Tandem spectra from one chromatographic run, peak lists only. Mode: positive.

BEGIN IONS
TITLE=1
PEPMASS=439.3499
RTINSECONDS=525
95.083 120
107.084 94
109.101 164
119.084 129
121.100 234
133.099 122
135.116 211
147.114 174
149.131 243
153.090 105
161.130 139
163.147 161
175.147 168
189.162 628
190.166 95
191.178 704
201.162 249
203.179 999
204.181 150
205.194 312
215.177 116
249.182 94
END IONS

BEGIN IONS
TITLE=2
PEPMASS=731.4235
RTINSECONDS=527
91.035 25
109.098 45
149.099 27
155.086 25
165.094 26
184.072 291
185.078 33
229.196 25
239.096 34
281.097 27
335.260 32
339.134 25
452.055 25
453.207 121
454.219 48
519.286 142
520.263 29
520.317 59
729.494 47
731.433 999
END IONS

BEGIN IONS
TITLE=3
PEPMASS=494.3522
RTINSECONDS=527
155.006 81
177.161 61
195.099 42
209.081 46
301.095 43
322.344 999
323.351 224
324.357 58
340.358 292
341.356 50
420.322 79
476.350 56
END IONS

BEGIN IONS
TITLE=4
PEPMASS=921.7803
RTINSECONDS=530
109.099 77
123.118 68
147.116 171
149.131 96
163.149 83
189.161 101
203.177 272
205.194 76
207.170 207
217.195 277
218.196 86
271.239 99
285.260 104
369.318 97
407.364 224
408.368 70
425.376 999
426.380 378
443.386 402
444.387 97
460.305 96
461.301 74
END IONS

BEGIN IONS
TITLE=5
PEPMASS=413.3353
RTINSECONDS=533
95.080 116
105.070 123
112.991 85
135.075 155
138.062 80
149.095 105
151.075 999
159.082 74
165.090 270
173.099 79
175.111 78
177.089 415
191.107 549
203.104 94
205.121 418
206.131 97
217.122 104
219.140 168
231.131 103
295.197 183
313.208 93
331.212 172
END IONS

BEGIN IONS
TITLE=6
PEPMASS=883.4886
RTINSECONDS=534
207.090 16
257.037 13
269.146 19
286.136 13
305.178 16
313.270 18
405.210 13
451.222 14
471.339 18
532.300 14
627.265 39
628.262 28
631.420 14
659.357 37
660.367 21
721.442 18
881.611 14
883.501 999
END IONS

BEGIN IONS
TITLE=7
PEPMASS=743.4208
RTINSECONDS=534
99.041 66
106.005 71
135.115 79
184.072 79
209.077 97
229.148 79
235.108 64
247.134 118
291.187 82
313.209 91
335.059 76
335.264 95
336.253 70
337.266 86
412.291 71
465.213 471
466.210 241
479.289 78
483.368 64
519.293 999
520.292 375
581.377 120
END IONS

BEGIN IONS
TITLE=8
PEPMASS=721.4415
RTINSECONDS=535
95.082 51
107.085 55
119.084 45
121.098 71
135.117 41
145.102 42
147.116 112
161.098 64
161.131 184
171.117 126
189.129 127
207.140 256
261.222 99
281.174 592
282.176 90
335.258 999
336.264 253
541.388 669
542.395 247
543.402 44
END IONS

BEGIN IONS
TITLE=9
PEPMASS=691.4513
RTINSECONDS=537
93.066 113
116.070 82
151.103 80
160.038 72
184.072 999
201.059 71
203.137 67
205.148 89
269.138 68
291.089 67
308.294 82
324.183 78
374.711 73
376.918 74
631.232 69
633.445 121
633.479 93
689.504 85
END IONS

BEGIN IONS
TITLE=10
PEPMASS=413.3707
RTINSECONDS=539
149.095 999
150.099 97
174.103 72
175.110 106
189.126 625
190.131 83
203.142 109
END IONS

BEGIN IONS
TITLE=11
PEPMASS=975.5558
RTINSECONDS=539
239.125 31
275.049 31
529.198 29
549.247 58
550.236 40
681.342 79
682.344 35
697.350 103
698.353 30
975.568 999
END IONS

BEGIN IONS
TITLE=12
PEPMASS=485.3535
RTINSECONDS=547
84.959 45
187.034 33
192.077 37
209.079 57
321.277 630
322.279 151
482.343 54
483.261 32
483.347 54
485.357 999
END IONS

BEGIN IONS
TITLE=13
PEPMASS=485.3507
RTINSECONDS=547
321.278 999
322.281 257
482.363 49
483.336 87
END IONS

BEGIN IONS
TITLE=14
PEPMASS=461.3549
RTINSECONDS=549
149.096 77
162.022 54
163.113 47
164.084 50
165.090 999
166.094 109
177.090 115
191.105 78
205.119 125
219.139 57
444.363 60
END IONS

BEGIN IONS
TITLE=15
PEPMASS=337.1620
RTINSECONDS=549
131.000 599
140.982 427
142.979 273
142.997 390
152.998 225
153.023 256
155.000 221
157.015 387
166.999 325
169.014 467
170.994 484
171.030 241
172.989 273
174.990 824
183.028 267
184.988 262
185.009 289
189.004 999
191.001 500
198.999 267
199.026 225
225.043 303
END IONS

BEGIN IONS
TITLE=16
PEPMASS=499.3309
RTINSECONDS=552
121.057 381
123.037 574
133.066 368
171.114 465
173.024 473
181.082 999
263.143 381
267.121 552
311.155 504
337.203 368
411.363 416
481.312 368
483.347 675
497.242 377
497.368 596
END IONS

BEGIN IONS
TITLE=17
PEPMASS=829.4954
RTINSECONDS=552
79.049 22
95.082 23
96.086 24
137.052 22
181.080 24
184.071 28
211.144 29
287.032 20
333.209 51
401.196 20
463.275 26
499.350 27
519.297 163
520.291 43
548.540 27
551.299 57
566.554 43
663.373 102
747.013 28
827.456 25
827.519 47
829.506 999
END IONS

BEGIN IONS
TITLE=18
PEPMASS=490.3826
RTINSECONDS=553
134.059 134
146.043 42
149.134 36
158.064 58
159.062 39
162.097 37
164.103 38
180.070 46
189.004 42
206.081 308
209.078 67
213.166 49
221.152 46
235.129 43
295.227 46
319.196 94
400.358 57
428.342 42
429.357 89
446.346 40
474.338 37
490.389 999
END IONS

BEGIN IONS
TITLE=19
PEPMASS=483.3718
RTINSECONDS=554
137.095 164
137.128 110
193.122 101
259.167 112
295.123 136
321.273 112
351.171 109
383.286 108
465.377 114
481.287 130
481.364 999
END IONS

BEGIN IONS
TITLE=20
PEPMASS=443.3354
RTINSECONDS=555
105.069 51
121.098 56
135.115 44
149.095 999
150.098 150
165.090 66
188.070 111
339.219 55
END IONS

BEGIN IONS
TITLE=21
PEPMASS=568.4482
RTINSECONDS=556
95.086 53
123.112 66
128.105 62
169.096 50
173.113 41
185.131 52
195.100 40
283.258 53
284.302 74
311.291 356
312.301 83
368.289 44
368.352 999
369.359 261
568.443 72
END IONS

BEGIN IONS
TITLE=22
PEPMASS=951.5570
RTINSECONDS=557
119.087 63
173.129 48
185.136 50
219.174 999
220.176 99
257.186 60
275.199 274
276.204 76
313.274 41
314.276 61
335.257 844
336.262 252
349.234 212
350.239 84
609.451 559
610.453 211
611.460 43
END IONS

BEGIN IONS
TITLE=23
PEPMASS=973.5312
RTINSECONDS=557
123.040 295
350.156 280
681.356 503
969.569 686
970.581 999
971.509 295
971.587 676
END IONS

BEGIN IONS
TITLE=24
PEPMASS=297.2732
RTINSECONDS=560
79.051 119
91.052 113
93.068 317
95.084 370
97.065 235
97.101 389
107.084 681
108.089 139
109.100 379
111.080 335
121.099 999
125.097 200
135.116 925
136.120 194
139.112 119
149.132 382
163.146 175
177.162 206
191.178 215
205.194 130
247.241 311
265.251 147
END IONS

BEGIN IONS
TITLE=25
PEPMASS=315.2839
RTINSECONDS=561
93.067 260
95.083 404
97.065 150
97.101 240
107.084 689
109.101 414
111.075 219
111.113 209
121.098 634
123.116 216
125.095 132
135.115 999
139.109 95
149.132 501
163.147 324
165.164 99
177.160 168
191.178 102
195.173 86
205.197 174
247.242 346
265.250 325
END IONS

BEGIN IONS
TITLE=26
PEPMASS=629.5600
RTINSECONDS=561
109.099 67
111.115 61
121.099 94
123.116 56
135.116 138
139.110 54
149.131 117
153.127 55
163.146 100
167.142 59
177.162 71
181.159 47
191.180 81
195.174 53
209.188 49
213.183 48
247.242 780
248.246 135
265.252 797
266.255 148
297.278 999
298.282 209
END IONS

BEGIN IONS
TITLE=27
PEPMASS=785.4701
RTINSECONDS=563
184.073 999
185.077 57
275.200 57
335.255 65
403.280 231
404.287 61
469.279 55
471.131 59
491.261 717
492.263 203
507.254 74
535.292 318
536.295 65
END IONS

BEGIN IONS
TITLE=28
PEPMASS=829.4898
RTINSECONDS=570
183.055 76
184.075 192
210.049 80
243.080 105
313.272 162
333.200 247
371.192 75
507.420 78
519.295 999
520.300 217
551.285 682
552.303 131
721.245 73
731.435 102
END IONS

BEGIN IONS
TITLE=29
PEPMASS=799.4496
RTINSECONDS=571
97.025 55
149.093 41
183.069 45
184.072 61
243.083 55
306.272 47
307.216 76
331.193 150
332.187 102
491.261 274
492.262 73
515.333 38
531.259 40
549.248 62
560.417 40
563.284 71
701.380 74
781.446 395
782.465 91
799.460 999
END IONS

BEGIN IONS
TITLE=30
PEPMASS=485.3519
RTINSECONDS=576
94.071 155
102.090 115
124.052 118
201.166 151
209.076 128
313.274 122
356.140 133
409.355 157
465.338 391
466.329 119
483.345 999
END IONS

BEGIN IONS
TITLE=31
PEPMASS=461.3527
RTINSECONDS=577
137.096 48
149.095 999
150.098 106
165.090 793
177.089 55
189.091 75
191.105 112
201.126 60
203.105 108
205.124 132
219.139 84
427.358 77
END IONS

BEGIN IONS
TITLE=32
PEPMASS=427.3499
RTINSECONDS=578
137.095 94
149.095 173
151.074 40
163.110 77
165.090 999
166.094 167
175.113 66
177.091 169
187.110 42
189.092 47
191.106 214
201.162 49
203.107 115
205.123 246
219.137 76
427.355 58
END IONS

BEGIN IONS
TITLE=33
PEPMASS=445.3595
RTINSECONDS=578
149.096 380
150.099 79
151.074 46
163.112 63
165.090 999
166.094 80
175.112 56
177.089 223
189.090 81
191.105 179
201.126 45
203.106 142
203.143 52
205.121 246
217.122 47
219.138 51
231.136 62
427.357 54
END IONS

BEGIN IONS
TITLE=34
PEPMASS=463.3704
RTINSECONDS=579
149.094 111
163.111 95
165.090 999
166.093 103
175.112 51
177.091 174
189.089 41
191.106 176
201.128 48
203.106 146
203.143 58
205.121 242
217.121 52
219.137 88
231.138 75
427.357 138
END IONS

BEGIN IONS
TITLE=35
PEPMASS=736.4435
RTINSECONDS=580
162.022 128
165.090 555
166.093 77
179.048 653
180.050 65
184.074 47
233.057 291
245.056 56
291.063 90
308.090 999
309.093 157
310.092 48
485.351 45
END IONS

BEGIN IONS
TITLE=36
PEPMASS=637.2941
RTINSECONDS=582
147.116 121
239.043 47
295.107 57
337.022 519
338.026 90
393.086 502
394.090 76
469.116 122
525.179 450
526.187 107
552.267 188
553.269 41
581.243 999
582.245 297
583.246 51
637.302 281
END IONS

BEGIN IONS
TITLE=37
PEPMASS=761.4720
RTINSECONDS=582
184.073 999
185.075 72
219.173 265
220.178 58
275.200 61
307.224 255
308.230 61
349.240 46
581.424 65
END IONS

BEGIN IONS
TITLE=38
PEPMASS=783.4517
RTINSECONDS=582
107.084 54
146.980 43
184.072 999
185.076 69
213.163 42
231.176 50
307.234 46
315.185 81
335.249 57
355.259 151
485.349 53
491.262 319
492.267 128
507.261 169
519.291 212
533.265 130
621.411 42
780.557 90
781.543 50
END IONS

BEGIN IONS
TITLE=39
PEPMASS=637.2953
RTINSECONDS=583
147.116 100
239.046 67
337.023 452
338.029 50
393.085 482
394.090 81
469.116 105
525.180 452
526.184 131
552.273 61
581.242 999
582.247 288
583.247 69
END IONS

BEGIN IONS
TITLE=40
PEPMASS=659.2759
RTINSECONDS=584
119.085 763
173.138 954
205.120 881
211.068 708
337.018 708
349.203 727
349.257 754
382.109 708
391.166 989
495.073 772
525.291 981
553.278 999
581.272 872
583.235 917
613.296 735
END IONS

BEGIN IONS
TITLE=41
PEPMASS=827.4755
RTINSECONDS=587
151.110 228
184.065 414
215.019 328
275.194 387
300.197 432
305.981 709
306.983 396
335.252 355
399.310 340
479.338 228
519.289 999
549.272 319
566.551 290
END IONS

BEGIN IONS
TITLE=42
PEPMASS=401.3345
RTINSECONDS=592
137.059 999
138.062 102
163.075 75
177.090 382
178.093 42
191.106 141
END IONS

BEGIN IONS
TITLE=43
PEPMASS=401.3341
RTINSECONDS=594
109.063 56
137.058 999
138.062 84
151.075 44
163.074 102
177.090 311
191.106 108
END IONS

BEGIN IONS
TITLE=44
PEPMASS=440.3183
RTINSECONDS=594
123.112 64
141.955 45
158.033 999
159.037 104
160.052 191
161.049 52
165.091 50
176.046 48
181.083 62
197.024 44
199.075 100
213.087 49
229.049 52
241.117 43
305.233 41
305.281 398
306.281 138
422.327 50
423.315 62
437.336 42
438.189 57
END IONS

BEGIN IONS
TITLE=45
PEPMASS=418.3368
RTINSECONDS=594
109.097 42
136.050 255
137.058 690
138.065 306
150.067 128
163.075 53
175.074 114
177.090 999
178.093 99
189.088 40
191.107 78
192.112 59
400.333 815
401.335 219
402.335 52
END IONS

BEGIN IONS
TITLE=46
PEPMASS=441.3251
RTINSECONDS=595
158.033 574
159.038 71
160.049 48
189.162 24
199.071 95
305.282 279
306.283 105
441.331 999
END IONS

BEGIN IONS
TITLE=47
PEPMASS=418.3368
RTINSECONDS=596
121.062 44
136.051 270
137.058 853
138.065 303
149.056 50
150.067 138
161.059 61
163.074 86
175.074 96
177.090 999
178.094 144
191.106 105
400.333 782
401.336 221
END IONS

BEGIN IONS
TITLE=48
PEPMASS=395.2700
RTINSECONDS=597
116.970 337
116.981 294
130.998 196
142.997 222
145.014 183
148.962 247
157.015 189
158.996 207
167.038 217
170.993 251
173.010 362
174.990 999
176.984 384
177.003 374
181.053 251
184.986 246
185.009 299
187.026 165
189.004 714
190.999 211
199.025 194
313.166 187
END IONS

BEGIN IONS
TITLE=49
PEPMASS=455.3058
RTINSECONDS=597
173.020 999
174.022 93
205.122 51
437.302 48
END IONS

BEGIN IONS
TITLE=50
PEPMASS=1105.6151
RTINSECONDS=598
483.379 48
485.361 626
486.363 117
643.251 999
644.253 383
645.248 75
END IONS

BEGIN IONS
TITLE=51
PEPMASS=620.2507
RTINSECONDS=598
289.942 57
290.926 42
331.953 92
351.959 87
353.959 42
373.965 42
393.971 211
413.975 139
415.973 138
455.988 189
457.982 60
475.995 224
477.989 342
533.255 103
540.005 999
541.007 82
558.018 335
561.249 352
562.252 123
593.275 132
594.277 41
END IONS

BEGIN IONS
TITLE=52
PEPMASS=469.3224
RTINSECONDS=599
123.081 51
181.089 51
187.036 999
189.037 62
209.078 154
229.190 60
267.112 63
319.263 160
367.801 55
END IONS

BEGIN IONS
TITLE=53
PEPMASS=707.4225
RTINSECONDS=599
184.072 999
185.076 213
193.126 52
211.130 107
335.258 81
END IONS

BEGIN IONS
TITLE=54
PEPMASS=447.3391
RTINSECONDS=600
123.080 48
137.096 89
149.095 50
150.068 48
151.075 999
152.077 141
165.090 342
175.108 52
177.089 130
187.110 48
189.092 41
191.106 270
203.111 59
205.122 172
231.137 53
400.334 50
END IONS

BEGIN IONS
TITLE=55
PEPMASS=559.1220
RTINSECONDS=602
207.031 17
223.062 42
224.064 18
225.037 39
225.065 41
226.047 18
227.040 82
228.031 20
239.185 22
283.028 17
286.017 23
287.008 49
288.005 28
299.064 23
300.066 39
301.059 36
341.039 19
355.070 40
356.065 35
357.067 35
358.068 22
559.130 999
END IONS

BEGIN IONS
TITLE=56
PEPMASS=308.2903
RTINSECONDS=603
95.044 214
95.087 211
107.084 544
109.100 271
123.077 320
126.088 303
136.990 214
142.016 211
154.121 712
182.157 279
184.206 756
249.112 230
252.233 999
253.229 252
261.100 228
END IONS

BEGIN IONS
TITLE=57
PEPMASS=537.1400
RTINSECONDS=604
167.056 85
207.032 167
223.063 640
224.061 115
225.042 713
226.043 125
227.027 60
266.997 259
268.992 75
281.049 128
285.009 999
286.009 285
287.010 148
299.060 638
300.064 223
301.057 114
355.069 792
356.072 386
357.068 179
360.028 82
371.101 81
535.270 295
END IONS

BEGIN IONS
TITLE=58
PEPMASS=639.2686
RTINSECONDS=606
281.140 46
283.137 45
465.225 208
466.227 84
479.241 89
480.246 148
481.266 45
503.252 113
521.206 48
521.251 64
534.224 48
563.236 43
564.261 54
565.241 999
566.255 426
579.268 67
580.274 271
581.267 60
582.300 47
607.255 150
637.374 72
637.455 42
END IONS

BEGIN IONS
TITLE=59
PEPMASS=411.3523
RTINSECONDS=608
101.019 57
107.084 83
109.099 49
119.085 91
147.113 67
149.094 999
150.098 182
151.103 51
151.152 74
151.993 51
173.100 58
175.108 57
178.167 61
189.001 59
191.107 270
242.207 61
243.026 50
267.172 52
343.190 61
351.189 50
409.229 59
END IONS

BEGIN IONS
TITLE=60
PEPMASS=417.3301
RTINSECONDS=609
119.082 102
121.097 104
135.111 94
137.058 949
138.063 79
145.102 108
147.117 268
148.120 76
159.116 116
161.131 693
162.133 153
163.072 85
177.090 772
178.087 90
181.051 87
191.105 274
199.023 99
213.160 101
255.211 979
256.212 167
273.222 999
274.224 248
END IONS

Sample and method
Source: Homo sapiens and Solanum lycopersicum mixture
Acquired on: maXis
Study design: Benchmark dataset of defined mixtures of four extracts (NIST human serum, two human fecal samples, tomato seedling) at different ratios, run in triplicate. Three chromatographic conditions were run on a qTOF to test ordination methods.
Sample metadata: extract: 70/30 methanol/water, SPE Oasis HLB; serum percent: 0; material: mixture of human serum (NIST SRM 1950), human fecal extracts and tomato seedling extract
Data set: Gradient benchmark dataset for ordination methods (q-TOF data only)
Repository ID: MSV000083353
